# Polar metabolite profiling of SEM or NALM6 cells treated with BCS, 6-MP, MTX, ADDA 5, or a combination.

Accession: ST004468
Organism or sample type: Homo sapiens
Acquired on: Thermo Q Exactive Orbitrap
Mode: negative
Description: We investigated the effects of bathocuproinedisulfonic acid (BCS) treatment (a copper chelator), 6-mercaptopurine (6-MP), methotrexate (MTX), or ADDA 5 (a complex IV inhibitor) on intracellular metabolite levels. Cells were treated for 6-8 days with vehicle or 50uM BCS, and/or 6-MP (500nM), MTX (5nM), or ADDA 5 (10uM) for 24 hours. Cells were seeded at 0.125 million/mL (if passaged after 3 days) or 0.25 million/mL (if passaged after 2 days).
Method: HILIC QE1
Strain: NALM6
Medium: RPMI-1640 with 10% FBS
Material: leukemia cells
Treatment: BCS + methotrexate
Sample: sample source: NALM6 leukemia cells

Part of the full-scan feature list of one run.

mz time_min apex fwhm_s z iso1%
373.948 6.79 8.3e5 4 - -
276.988 6.79 8.2e5 7 - -
303.036 6.79 7.9e5 7 - -
365.013 6.79 7.3e5 6 - -
193.008 6.79 7.2e5 14 - -
231.051 6.79 6.8e5 4 - -
290.057 6.79 6.7e5 8 - -
185.969 6.79 6.7e5 11 - -
371.030 6.79 6.5e5 6 - -
234.062 6.79 6.5e5 6 - -
76.970 6.79 6.4e5 13 - -
274.001 6.79 6.0e5 7 - -
330.047 6.79 5.9e5 7 - -
292.068 6.79 5.9e5 8 - -
261.006 6.79 5.7e5 3 - -
391.002 6.79 5.7e5 6 - -
377.994 6.79 5.6e5 4 - -
305.052 6.79 5.6e5 5 - -
505.998 6.79 5.4e5 5 - -
394.009 6.79 5.4e5 4 - -
299.035 6.79 5.4e5 5 1 12
380.987 6.79 5.3e5 7 - -
302.053 6.79 5.1e5 8 - -
246.062 6.79 5.0e5 5 - -
351.013 6.79 5.0e5 7 - -
275.022 6.79 5.0e5 4 - -
291.009 6.79 4.9e5 7 - -
233.031 6.79 4.8e5 4 - -
304.037 6.79 4.8e5 4 - -
380.053 6.79 4.7e5 4 - -
245.031 6.79 4.6e5 7 - -
563.949 6.79 4.6e5 7 - -
343.034 6.79 4.5e5 8 - -
289.019 6.79 4.4e5 5 - -
274.058 6.79 4.2e5 7 - -
259.047 6.79 4.2e5 8 - -
247.063 6.79 4.1e5 7 - -
333.028 6.79 4.0e5 7 - -
273.977 6.79 4.0e5 6 - -
586.992 6.79 3.8e5 4 - -
